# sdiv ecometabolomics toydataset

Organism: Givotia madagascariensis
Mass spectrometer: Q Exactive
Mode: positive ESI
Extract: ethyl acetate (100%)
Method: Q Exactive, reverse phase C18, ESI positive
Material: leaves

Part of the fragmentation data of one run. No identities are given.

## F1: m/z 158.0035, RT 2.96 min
56.9658 0.039 | 63.0031 0.043 | 70.9814 0.039 | 78.9979 0.241 | 86.0044 0.036 | 97.0083 0.354 | 106.9926 0.574 | 116.0058 0.191 | 117.0034 0.031 | 125.0029 1.000

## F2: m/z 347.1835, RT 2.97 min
231.0993 0.048 | 258.9373 0.141 | 259.1308 0.485 | 268.9225 0.168 | 286.9324 0.657 | 315.1566 0.602 | 318.9053 0.046 | 323.9094 0.100 | 329.1732 0.107 | 347.1828 1.000

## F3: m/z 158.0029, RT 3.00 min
56.9657 0.038 | 63.0031 0.039 | 70.9813 0.044 | 78.9978 0.235 | 86.0042 0.037 | 97.0082 0.354 | 106.9925 0.591 | 116.0056 0.255 | 117.0031 0.032 | 125.0027 1.000

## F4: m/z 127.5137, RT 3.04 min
76.9992 0.279 | 84.9606 0.148 | 86.0044 1.000 | 86.9566 0.095 | 86.9935 0.096 | 95.0096 0.298 | 100.0251 0.184 | 105.0049 0.108 | 107.0006 0.323 | 116.0058 0.883

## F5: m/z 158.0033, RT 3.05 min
56.9658 0.039 | 63.0031 0.037 | 70.9814 0.030 | 78.9979 0.224 | 86.0044 0.026 | 97.0083 0.337 | 106.9926 0.534 | 116.0058 0.172 | 117.0036 0.025 | 125.0029 1.000

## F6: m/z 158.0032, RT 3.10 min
56.9657 0.034 | 63.0030 0.038 | 70.9813 0.040 | 78.9977 0.249 | 97.0081 0.369 | 102.0918 0.028 | 106.9924 0.583 | 116.0055 0.214 | 117.0033 0.036 | 125.0027 1.000

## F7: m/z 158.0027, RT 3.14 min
56.9657 0.035 | 63.0029 0.037 | 70.9812 0.037 | 78.9977 0.234 | 86.0041 0.033 | 97.0080 0.393 | 106.9923 0.545 | 116.0054 0.180 | 117.0032 0.030 | 125.0026 1.000

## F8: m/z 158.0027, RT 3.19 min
56.9656 0.037 | 63.0029 0.031 | 70.9812 0.038 | 78.9977 0.235 | 86.0042 0.024 | 97.0080 0.338 | 106.9923 0.589 | 116.0054 0.162 | 117.0030 0.027 | 125.0025 1.000

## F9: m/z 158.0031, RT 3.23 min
56.9658 0.037 | 63.0030 0.042 | 70.9813 0.045 | 78.9978 0.257 | 86.0044 0.030 | 97.0082 0.359 | 106.9925 0.583 | 116.0057 0.204 | 117.0034 0.027 | 125.0028 1.000

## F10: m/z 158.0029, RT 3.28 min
56.9659 0.037 | 63.0032 0.037 | 70.9814 0.035 | 78.9979 0.243 | 86.0043 0.022 | 97.0083 0.358 | 106.9926 0.554 | 116.0058 0.154 | 117.0033 0.021 | 125.0029 1.000

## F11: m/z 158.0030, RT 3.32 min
56.9657 0.035 | 63.0030 0.036 | 70.9813 0.041 | 78.9978 0.242 | 86.0043 0.034 | 97.0081 0.341 | 106.9924 0.561 | 116.0056 0.163 | 117.0030 0.029 | 125.0027 1.000

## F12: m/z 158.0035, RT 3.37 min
56.9660 0.037 | 63.0033 0.041 | 70.9815 0.043 | 78.9981 0.258 | 86.0045 0.025 | 97.0085 0.351 | 106.9928 0.583 | 116.0060 0.161 | 117.0036 0.033 | 125.0032 1.000

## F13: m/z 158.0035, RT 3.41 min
56.9659 0.032 | 63.0032 0.040 | 70.9816 0.042 | 78.9980 0.222 | 86.0046 0.026 | 97.0085 0.344 | 106.9928 0.541 | 116.0060 0.147 | 117.0038 0.018 | 125.0032 1.000

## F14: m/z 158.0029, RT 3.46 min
56.9657 0.041 | 63.0030 0.037 | 70.9812 0.035 | 78.9977 0.233 | 86.0040 0.019 | 97.0081 0.340 | 106.9924 0.541 | 116.0055 0.147 | 117.0033 0.020 | 125.0027 1.000

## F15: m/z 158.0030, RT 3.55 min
56.9658 0.035 | 63.0032 0.039 | 70.9814 0.036 | 78.9979 0.250 | 86.0044 0.029 | 97.0083 0.358 | 106.9926 0.575 | 116.0058 0.157 | 117.0033 0.024 | 125.0029 1.000

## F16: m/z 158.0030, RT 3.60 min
56.9658 0.033 | 63.0031 0.037 | 70.9814 0.042 | 78.9978 0.210 | 86.0042 0.017 | 97.0082 0.330 | 106.9925 0.529 | 116.0057 0.131 | 117.0037 0.022 | 125.0028 1.000

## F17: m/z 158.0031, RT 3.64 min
56.9658 0.034 | 63.0032 0.037 | 70.9814 0.037 | 78.9979 0.233 | 86.0043 0.021 | 97.0083 0.358 | 106.9926 0.571 | 116.0058 0.136 | 117.0033 0.024 | 125.0029 1.000

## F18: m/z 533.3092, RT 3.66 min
161.0572 0.156 | 217.1198 0.571 | 233.1153 0.044 | 245.1139 0.075 | 301.1781 0.202 | 317.1723 0.117 | 345.2049 0.050 | 401.2304 0.103 | 417.2258 0.045 | 533.3076 1.000

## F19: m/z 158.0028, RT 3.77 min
56.9658 0.031 | 60.9874 0.020 | 63.0031 0.031 | 70.9814 0.038 | 78.9978 0.245 | 86.0044 0.027 | 97.0082 0.351 | 106.9925 0.549 | 116.0057 0.130 | 125.0028 1.000

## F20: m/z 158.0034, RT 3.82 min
56.9658 0.034 | 60.9873 0.021 | 63.0030 0.040 | 70.9813 0.040 | 78.9978 0.234 | 86.0043 0.019 | 97.0082 0.344 | 106.9925 0.568 | 116.0056 0.121 | 125.0028 1.000

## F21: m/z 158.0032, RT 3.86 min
56.9659 0.031 | 60.9875 0.022 | 63.0032 0.031 | 70.9815 0.032 | 78.9980 0.213 | 86.0043 0.018 | 97.0084 0.336 | 106.9927 0.502 | 116.0059 0.122 | 125.0031 1.000

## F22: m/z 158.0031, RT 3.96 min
56.9658 0.032 | 63.0031 0.037 | 70.9814 0.036 | 78.9979 0.235 | 86.0043 0.025 | 97.0083 0.356 | 106.9925 0.536 | 116.0057 0.113 | 117.0034 0.025 | 125.0029 1.000

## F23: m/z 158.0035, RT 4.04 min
56.9658 0.035 | 60.9873 0.018 | 63.0031 0.028 | 70.9813 0.040 | 78.9978 0.214 | 86.0042 0.020 | 97.0082 0.364 | 106.9925 0.515 | 116.0057 0.131 | 125.0028 1.000

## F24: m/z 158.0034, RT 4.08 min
56.9658 0.032 | 60.9873 0.015 | 63.0030 0.024 | 70.9813 0.041 | 78.9978 0.199 | 86.0042 0.014 | 97.0082 0.347 | 106.9925 0.503 | 116.0056 0.109 | 125.0028 1.000

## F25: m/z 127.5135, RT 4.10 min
56.9657 0.175 | 76.9990 0.275 | 84.9604 0.259 | 86.0042 1.000 | 86.9565 0.170 | 95.0094 0.332 | 100.0248 0.230 | 105.0036 0.148 | 107.0003 0.287 | 116.0056 0.959

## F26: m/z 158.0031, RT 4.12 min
56.9659 0.033 | 63.0032 0.033 | 70.9815 0.037 | 78.9980 0.222 | 86.0045 0.022 | 97.0085 0.355 | 106.9928 0.521 | 116.0060 0.130 | 117.0036 0.020 | 125.0031 1.000

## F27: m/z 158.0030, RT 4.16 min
56.9658 0.037 | 60.9873 0.019 | 63.0030 0.034 | 70.9814 0.042 | 78.9978 0.240 | 97.0082 0.351 | 106.9925 0.544 | 116.0056 0.110 | 117.0034 0.017 | 125.0028 1.000

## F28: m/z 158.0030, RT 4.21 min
56.9658 0.038 | 63.0031 0.029 | 70.9814 0.040 | 78.9979 0.214 | 86.0044 0.022 | 97.0083 0.344 | 106.9926 0.510 | 116.0058 0.109 | 125.0029 1.000 | 158.0029 0.018

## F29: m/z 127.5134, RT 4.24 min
56.9657 0.120 | 76.9989 0.268 | 84.9603 0.186 | 86.0041 1.000 | 86.9563 0.151 | 86.9932 0.115 | 95.0093 0.348 | 100.0247 0.162 | 107.0002 0.288 | 116.0054 0.871

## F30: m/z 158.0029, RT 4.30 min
56.9658 0.037 | 60.9874 0.019 | 63.0031 0.036 | 70.9813 0.038 | 78.9978 0.225 | 97.0082 0.352 | 106.9925 0.548 | 116.0057 0.108 | 125.0028 1.000 | 158.0031 0.019

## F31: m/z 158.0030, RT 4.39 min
56.9659 0.038 | 63.0032 0.030 | 70.9815 0.040 | 78.9980 0.228 | 97.0084 0.361 | 106.9927 0.542 | 116.0060 0.107 | 117.0034 0.018 | 125.0031 1.000 | 148.0187 0.017

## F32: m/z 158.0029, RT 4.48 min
56.9659 0.039 | 63.0033 0.031 | 70.9816 0.039 | 78.9981 0.199 | 86.0046 0.022 | 97.0085 0.339 | 106.9928 0.473 | 116.0060 0.137 | 117.0037 0.017 | 125.0032 1.000

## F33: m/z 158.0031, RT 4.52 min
56.9658 0.040 | 63.0031 0.035 | 70.9814 0.042 | 78.9979 0.220 | 97.0083 0.351 | 106.9925 0.523 | 116.0057 0.109 | 125.0029 1.000 | 144.0260 0.015 | 148.0188 0.016

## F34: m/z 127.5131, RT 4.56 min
56.9656 0.113 | 76.9989 0.300 | 84.9602 0.246 | 86.0041 1.000 | 86.9562 0.192 | 95.0092 0.392 | 100.0247 0.189 | 107.0002 0.310 | 116.0054 0.910 | 118.0351 0.112

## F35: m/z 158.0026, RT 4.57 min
56.9658 0.037 | 58.0661 0.018 | 60.9873 0.018 | 63.0031 0.032 | 70.9813 0.039 | 78.9978 0.216 | 97.0082 0.351 | 106.9925 0.514 | 116.0057 0.102 | 125.0028 1.000

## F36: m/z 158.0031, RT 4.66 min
56.9658 0.042 | 58.0661 0.025 | 63.0030 0.033 | 70.9814 0.049 | 78.9978 0.252 | 97.0082 0.365 | 106.9925 0.539 | 116.0057 0.124 | 125.0028 1.000 | 144.0258 0.020

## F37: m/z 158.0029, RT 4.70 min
56.9657 0.046 | 58.0661 0.021 | 63.0030 0.035 | 70.9813 0.046 | 78.9978 0.229 | 97.0082 0.353 | 106.9924 0.511 | 116.0056 0.105 | 117.0035 0.019 | 125.0027 1.000

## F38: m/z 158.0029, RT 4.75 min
56.9657 0.035 | 58.0660 0.020 | 63.0029 0.034 | 70.9811 0.042 | 78.9977 0.219 | 86.0041 0.021 | 97.0080 0.361 | 106.9923 0.515 | 116.0054 0.103 | 125.0026 1.000

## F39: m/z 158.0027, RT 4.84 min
56.9657 0.047 | 58.0660 0.022 | 63.0030 0.036 | 70.9813 0.049 | 78.9977 0.227 | 97.0080 0.349 | 106.9923 0.514 | 116.0055 0.129 | 117.0032 0.021 | 125.0026 1.000

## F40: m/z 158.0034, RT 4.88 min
56.9658 0.042 | 58.0661 0.027 | 63.0031 0.025 | 70.9814 0.045 | 78.9979 0.198 | 97.0082 0.336 | 106.9925 0.480 | 116.0057 0.117 | 125.0029 1.000 | 144.0257 0.019

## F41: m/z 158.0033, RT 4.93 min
56.9657 0.043 | 58.0661 0.020 | 63.0030 0.027 | 70.9813 0.045 | 78.9978 0.205 | 86.0042 0.019 | 97.0081 0.347 | 106.9924 0.470 | 116.0056 0.115 | 125.0027 1.000

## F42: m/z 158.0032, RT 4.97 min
56.9658 0.044 | 58.0662 0.029 | 63.0032 0.032 | 70.9814 0.057 | 78.9979 0.216 | 97.0083 0.374 | 106.9926 0.499 | 116.0058 0.125 | 117.0034 0.025 | 125.0029 1.000

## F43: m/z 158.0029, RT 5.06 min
56.9659 0.047 | 58.0662 0.030 | 70.9814 0.049 | 78.9979 0.204 | 86.0044 0.033 | 97.0083 0.362 | 106.9927 0.451 | 116.0058 0.149 | 117.0035 0.026 | 125.0030 1.000

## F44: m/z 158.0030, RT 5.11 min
56.9658 0.044 | 58.0662 0.034 | 63.0031 0.026 | 70.9814 0.051 | 78.9979 0.208 | 86.0045 0.029 | 97.0083 0.359 | 106.9927 0.457 | 116.0058 0.173 | 125.0030 1.000

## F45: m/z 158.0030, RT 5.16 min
56.9658 0.053 | 58.0662 0.032 | 63.0031 0.030 | 70.9814 0.047 | 78.9979 0.194 | 97.0083 0.374 | 106.9926 0.456 | 116.0057 0.151 | 117.0036 0.024 | 125.0029 1.000

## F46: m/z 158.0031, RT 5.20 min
56.9658 0.061 | 58.0661 0.040 | 63.0031 0.027 | 70.9813 0.054 | 78.9978 0.181 | 97.0082 0.356 | 106.9925 0.416 | 116.0056 0.143 | 117.0033 0.024 | 125.0028 1.000

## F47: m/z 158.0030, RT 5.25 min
56.9657 0.049 | 58.0660 0.042 | 70.9812 0.049 | 78.9977 0.179 | 86.0042 0.032 | 97.0081 0.356 | 106.9924 0.410 | 116.0055 0.162 | 117.0030 0.024 | 125.0026 1.000

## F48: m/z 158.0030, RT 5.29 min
56.9659 0.059 | 58.0663 0.037 | 63.0032 0.030 | 70.9815 0.065 | 78.9980 0.206 | 97.0084 0.368 | 106.9928 0.432 | 107.0008 0.059 | 116.0059 0.179 | 125.0031 1.000

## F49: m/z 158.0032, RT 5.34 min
56.9659 0.060 | 58.0662 0.041 | 70.9814 0.061 | 78.9979 0.194 | 97.0083 0.370 | 106.9927 0.440 | 107.0006 0.067 | 116.0058 0.188 | 117.0033 0.035 | 125.0029 1.000

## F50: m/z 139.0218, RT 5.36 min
56.9658 0.181 | 76.9990 0.119 | 86.0043 0.367 | 95.0095 0.121 | 97.9958 0.027 | 107.0005 0.393 | 108.9955 0.035 | 116.0057 1.000 | 116.9723 0.031 | 125.0108 0.087

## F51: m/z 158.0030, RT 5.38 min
56.9658 0.055 | 58.0661 0.053 | 70.9814 0.068 | 78.9979 0.204 | 97.0083 0.375 | 106.9926 0.423 | 107.0004 0.059 | 116.0058 0.225 | 117.0035 0.038 | 125.0029 1.000

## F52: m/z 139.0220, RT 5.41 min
56.9659 0.211 | 76.9992 0.122 | 86.0044 0.399 | 95.0096 0.120 | 97.9956 0.030 | 107.0006 0.362 | 108.9956 0.033 | 116.0058 1.000 | 116.9724 0.029 | 125.0110 0.077

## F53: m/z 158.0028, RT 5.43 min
56.9657 0.074 | 58.0660 0.057 | 70.9813 0.074 | 78.9978 0.213 | 86.0042 0.044 | 97.0081 0.379 | 106.9925 0.457 | 107.0003 0.084 | 116.0055 0.261 | 125.0027 1.000

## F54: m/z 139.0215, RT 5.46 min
56.9657 0.179 | 76.9989 0.129 | 86.0042 0.405 | 95.0094 0.114 | 97.9954 0.025 | 107.0004 0.364 | 108.9953 0.031 | 116.0055 1.000 | 116.9723 0.025 | 125.0106 0.074

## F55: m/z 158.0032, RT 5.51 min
56.9657 0.070 | 58.0661 0.057 | 70.9813 0.076 | 78.9978 0.186 | 86.0042 0.033 | 97.0082 0.396 | 106.9925 0.421 | 107.0004 0.063 | 116.0057 0.197 | 125.0028 1.000

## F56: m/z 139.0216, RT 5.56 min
56.9657 0.162 | 76.9989 0.117 | 79.0218 0.027 | 86.0042 0.365 | 95.0094 0.117 | 107.0003 0.372 | 108.9954 0.038 | 116.0055 1.000 | 116.9722 0.042 | 125.0106 0.065

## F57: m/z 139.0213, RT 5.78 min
56.9657 0.173 | 76.9989 0.129 | 79.0219 0.027 | 86.0042 0.416 | 95.0093 0.134 | 97.9952 0.028 | 107.0003 0.377 | 116.0054 1.000 | 116.9721 0.038 | 125.0106 0.082

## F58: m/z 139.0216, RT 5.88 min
56.9658 0.168 | 76.9991 0.141 | 86.0043 0.431 | 95.0095 0.126 | 97.9956 0.028 | 107.0005 0.375 | 108.9952 0.030 | 116.0057 1.000 | 116.9723 0.049 | 125.0109 0.083

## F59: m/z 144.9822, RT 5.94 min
62.9300 0.235 | 72.0452 0.023 | 84.9604 0.044 | 86.0971 0.028 | 100.0762 0.170 | 100.1126 0.061 | 103.9560 0.049 | 121.9665 1.000 | 122.0195 0.104 | 144.9820 0.024

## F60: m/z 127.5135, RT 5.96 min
56.9659 0.158 | 76.9991 0.304 | 84.9606 0.357 | 86.0044 1.000 | 86.9566 0.257 | 86.9647 0.172 | 95.0095 0.378 | 104.9991 0.284 | 107.0006 0.260 | 116.0058 0.830

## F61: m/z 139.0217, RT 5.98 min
56.9658 0.145 | 76.9991 0.124 | 86.0043 0.321 | 95.0095 0.111 | 97.9955 0.031 | 107.0005 0.334 | 108.9955 0.030 | 116.0057 1.000 | 116.9725 0.042 | 125.0109 0.080

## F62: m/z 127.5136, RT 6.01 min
56.9659 0.190 | 76.9992 0.263 | 79.0221 0.150 | 84.9606 0.338 | 86.0044 1.000 | 86.9566 0.215 | 95.0096 0.427 | 104.9994 0.238 | 107.0006 0.249 | 116.0059 0.745

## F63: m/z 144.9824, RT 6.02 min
62.9301 0.237 | 72.0453 0.022 | 84.9604 0.042 | 86.0972 0.021 | 100.0764 0.173 | 100.1127 0.052 | 103.9562 0.058 | 121.9666 1.000 | 122.0196 0.081 | 144.9826 0.029

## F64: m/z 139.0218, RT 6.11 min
56.9658 0.126 | 76.9990 0.119 | 86.0043 0.375 | 95.0095 0.123 | 97.9953 0.027 | 107.0005 0.382 | 108.9955 0.034 | 116.0057 1.000 | 116.9724 0.040 | 125.0109 0.076

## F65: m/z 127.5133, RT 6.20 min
62.0192 0.157 | 76.9989 0.204 | 84.9605 0.291 | 86.0042 1.000 | 86.9565 0.207 | 95.0095 0.325 | 104.9988 0.216 | 107.0004 0.292 | 116.0055 0.814 | 118.0351 0.159

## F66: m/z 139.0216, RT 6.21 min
56.9658 0.155 | 76.9991 0.120 | 79.0220 0.030 | 86.0044 0.393 | 95.0095 0.132 | 107.0005 0.359 | 108.9956 0.030 | 116.0057 1.000 | 116.9724 0.044 | 125.0109 0.081

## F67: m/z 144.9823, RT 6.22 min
62.9300 0.233 | 72.0452 0.021 | 84.9605 0.021 | 86.0972 0.019 | 100.0762 0.158 | 100.1126 0.063 | 103.9560 0.047 | 121.9665 1.000 | 122.0195 0.027 | 144.9820 0.021

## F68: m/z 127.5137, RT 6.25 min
76.9993 0.350 | 84.9607 0.416 | 86.0045 1.000 | 86.9568 0.291 | 95.0095 0.352 | 100.0250 0.223 | 105.0002 0.217 | 107.0006 0.340 | 116.0059 0.751 | 118.0356 0.211

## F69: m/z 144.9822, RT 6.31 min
62.9299 0.229 | 72.0452 0.020 | 84.9602 0.017 | 86.0970 0.016 | 100.0762 0.159 | 100.1125 0.067 | 103.9559 0.050 | 121.9663 1.000 | 122.0191 0.013 | 144.9822 0.026

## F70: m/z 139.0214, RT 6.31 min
56.9657 0.116 | 76.9989 0.114 | 86.0042 0.367 | 95.0093 0.114 | 107.0003 0.347 | 108.9954 0.031 | 116.0055 1.000 | 116.9722 0.050 | 120.0018 0.027 | 125.0106 0.079

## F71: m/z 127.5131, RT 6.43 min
76.9989 0.231 | 84.9602 0.391 | 86.0041 1.000 | 86.9564 0.299 | 95.0092 0.475 | 100.0246 0.211 | 104.9987 0.336 | 107.0000 0.315 | 116.0054 0.703 | 118.0350 0.216

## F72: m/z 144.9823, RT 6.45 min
62.9301 0.233 | 72.0453 0.019 | 80.9401 0.014 | 86.0973 0.017 | 100.0763 0.154 | 100.1128 0.068 | 103.9561 0.053 | 117.1390 0.011 | 121.9666 1.000 | 144.9824 0.023

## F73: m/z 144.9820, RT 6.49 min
62.9300 0.223 | 72.0453 0.020 | 86.0972 0.017 | 100.0763 0.131 | 100.1127 0.059 | 103.9562 0.051 | 117.1395 0.011 | 121.9666 1.000 | 131.9622 0.011 | 144.9821 0.029

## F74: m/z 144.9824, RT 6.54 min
62.9299 0.222 | 72.0452 0.018 | 80.9400 0.011 | 86.0969 0.017 | 100.0762 0.137 | 100.1126 0.064 | 103.9559 0.049 | 117.1390 0.011 | 121.9664 1.000 | 144.9822 0.026

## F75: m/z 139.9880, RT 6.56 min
57.9358 0.205 | 69.0707 0.041 | 74.0973 0.145 | 86.0044 0.081 | 87.0023 0.042 | 107.9981 0.057 | 108.9953 0.073 | 116.0055 0.058 | 116.9723 1.000 | 117.0033 0.205

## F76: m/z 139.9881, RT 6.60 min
57.9357 0.174 | 74.0972 0.145 | 86.0042 0.044 | 87.0021 0.044 | 98.9619 0.030 | 107.9982 0.049 | 108.9945 0.053 | 116.0056 0.041 | 116.9722 1.000 | 117.0033 0.167

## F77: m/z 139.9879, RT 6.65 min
57.9358 0.190 | 74.0973 0.186 | 86.0044 0.060 | 98.9619 0.036 | 107.9984 0.050 | 108.9956 0.041 | 116.0057 0.047 | 116.9724 1.000 | 117.0034 0.138 | 139.9885 0.037

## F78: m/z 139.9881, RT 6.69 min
57.9358 0.192 | 74.0973 0.161 | 86.0042 0.039 | 98.9620 0.019 | 98.9846 0.018 | 107.9981 0.019 | 108.9950 0.019 | 114.0891 0.022 | 116.9722 1.000 | 117.0035 0.103

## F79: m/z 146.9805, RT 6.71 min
64.9282 0.276 | 105.9544 0.048 | 119.0016 0.021 | 123.9648 1.000 | 137.0119 0.134 | 146.9807 0.020

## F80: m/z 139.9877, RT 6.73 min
57.9358 0.176 | 74.0973 0.143 | 86.0045 0.016 | 98.9619 0.043 | 99.0560 0.017 | 114.0891 0.018 | 116.0055 0.037 | 116.9723 1.000 | 117.0032 0.062 | 139.9880 0.012

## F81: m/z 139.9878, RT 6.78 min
57.9358 0.176 | 74.0974 0.146 | 86.0043 0.016 | 98.9617 0.018 | 98.9849 0.015 | 99.0558 0.033 | 111.9688 0.013 | 114.0895 0.015 | 116.9723 1.000 | 117.0036 0.037

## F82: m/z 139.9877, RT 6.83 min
57.9358 0.179 | 74.0974 0.168 | 87.0023 0.017 | 98.9621 0.022 | 98.9849 0.013 | 99.0559 0.036 | 111.9692 0.013 | 114.0896 0.020 | 116.9724 1.000 | 117.0036 0.045

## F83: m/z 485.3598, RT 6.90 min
71.0209 0.039 | 248.1848 0.047 | 367.2764 0.044 | 378.8954 0.150 | 378.9433 0.147 | 378.9830 0.044 | 401.0718 0.041 | 467.3466 0.049 | 479.4812 0.045 | 485.3598 1.000

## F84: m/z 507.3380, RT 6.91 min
62.9828 1.000 | 148.1353 0.153 | 275.7148 0.154 | 378.8777 0.214 | 378.9197 0.328 | 378.9614 0.188 | 379.0822 0.160 | 391.2953 0.597 | 433.3073 0.292 | 489.3322 0.594

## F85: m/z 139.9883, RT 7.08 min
57.9359 0.082 | 74.0976 0.340 | 99.0561 0.067 | 116.9726 1.000

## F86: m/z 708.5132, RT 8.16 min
57.0708 0.214 | 327.0789 0.314 | 378.9592 0.196 | 383.1403 0.479 | 439.2046 0.546 | 495.2673 1.000 | 551.3300 0.553 | 607.3970 0.320 | 663.4536 0.820 | 708.5118 0.208

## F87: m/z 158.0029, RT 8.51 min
60.9874 0.027 | 63.0031 0.065 | 70.9813 0.016 | 78.9978 0.302 | 97.0082 0.327 | 106.9924 0.825 | 125.0028 1.000 | 158.0029 0.019

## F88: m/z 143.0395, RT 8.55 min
60.9874 0.082 | 78.9978 0.125 | 79.0186 0.132 | 84.9604 0.049 | 88.0238 0.058 | 97.0081 0.181 | 101.9503 0.055 | 102.0134 0.094 | 113.9641 0.042 | 120.0238 1.000

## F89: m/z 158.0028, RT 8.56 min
60.9874 0.029 | 63.0031 0.067 | 70.9812 0.016 | 78.9978 0.331 | 97.0082 0.331 | 106.9925 0.856 | 125.0028 1.000 | 148.0185 0.010 | 158.0027 0.022

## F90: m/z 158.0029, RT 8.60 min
60.9873 0.023 | 63.0030 0.061 | 70.9812 0.014 | 78.9978 0.277 | 97.0082 0.341 | 106.9924 0.721 | 111.9687 0.016 | 125.0028 1.000 | 158.0027 0.020

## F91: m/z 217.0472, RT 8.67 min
61.0116 0.410 | 79.0220 0.360 | 84.9605 0.708 | 156.9751 0.057 | 157.0113 1.000 | 174.9849 0.594 | 188.9565 0.047 | 193.9789 0.149 | 211.9901 0.141 | 217.0475 0.339

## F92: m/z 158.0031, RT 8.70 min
60.9873 0.021 | 63.0031 0.046 | 70.9427 0.012 | 78.9979 0.267 | 97.0083 0.356 | 106.9925 0.641 | 111.9689 0.049 | 125.0029 1.000 | 129.9792 0.018 | 158.0031 0.017

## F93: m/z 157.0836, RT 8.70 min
53.9400 0.293 | 61.0116 0.221 | 70.9426 0.096 | 79.0220 1.000 | 115.9645 0.083 | 126.9556 0.254 | 133.9503 0.106 | 144.9662 0.130 | 151.9606 0.074 | 157.0837 0.554

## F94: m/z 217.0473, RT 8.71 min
61.0117 0.593 | 79.0220 0.355 | 84.9605 0.709 | 139.0000 0.059 | 156.9751 0.080 | 157.0113 1.000 | 174.9852 0.712 | 193.9794 0.093 | 211.9898 0.094 | 217.0480 0.428

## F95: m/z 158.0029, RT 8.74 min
60.9873 0.020 | 63.0030 0.037 | 70.9426 0.010 | 78.9978 0.239 | 97.0082 0.325 | 106.9924 0.588 | 111.9688 0.050 | 125.0028 1.000 | 129.9787 0.019 | 158.0025 0.016

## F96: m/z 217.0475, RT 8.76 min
61.0117 0.450 | 79.0219 0.283 | 84.9606 0.653 | 156.9749 0.090 | 157.0114 1.000 | 173.0799 0.050 | 174.9853 0.693 | 193.9791 0.148 | 211.9906 0.048 | 217.0470 0.392

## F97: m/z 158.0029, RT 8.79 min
60.9873 0.016 | 63.0030 0.044 | 70.9427 0.014 | 78.9978 0.241 | 97.0082 0.348 | 106.9924 0.555 | 111.9688 0.064 | 125.0027 1.000 | 129.9790 0.024 | 158.0030 0.015

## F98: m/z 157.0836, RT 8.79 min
53.9401 0.145 | 61.0116 0.161 | 63.9986 0.041 | 79.0220 1.000 | 88.9530 0.042 | 116.0056 0.046 | 126.9557 0.119 | 133.9504 0.056 | 144.9663 0.060 | 157.0836 0.319

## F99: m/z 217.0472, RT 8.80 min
61.0114 0.378 | 79.0218 0.255 | 84.9602 0.538 | 86.0364 0.044 | 155.0697 0.039 | 156.9742 0.151 | 157.0108 1.000 | 174.9847 0.614 | 208.2052 0.042 | 217.0465 0.438

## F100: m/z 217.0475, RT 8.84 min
61.0117 0.315 | 79.0223 0.273 | 84.9605 0.643 | 100.0762 0.040 | 156.9756 0.050 | 157.0114 1.000 | 174.9852 0.537 | 206.9669 0.045 | 209.1228 0.039 | 217.0479 0.421
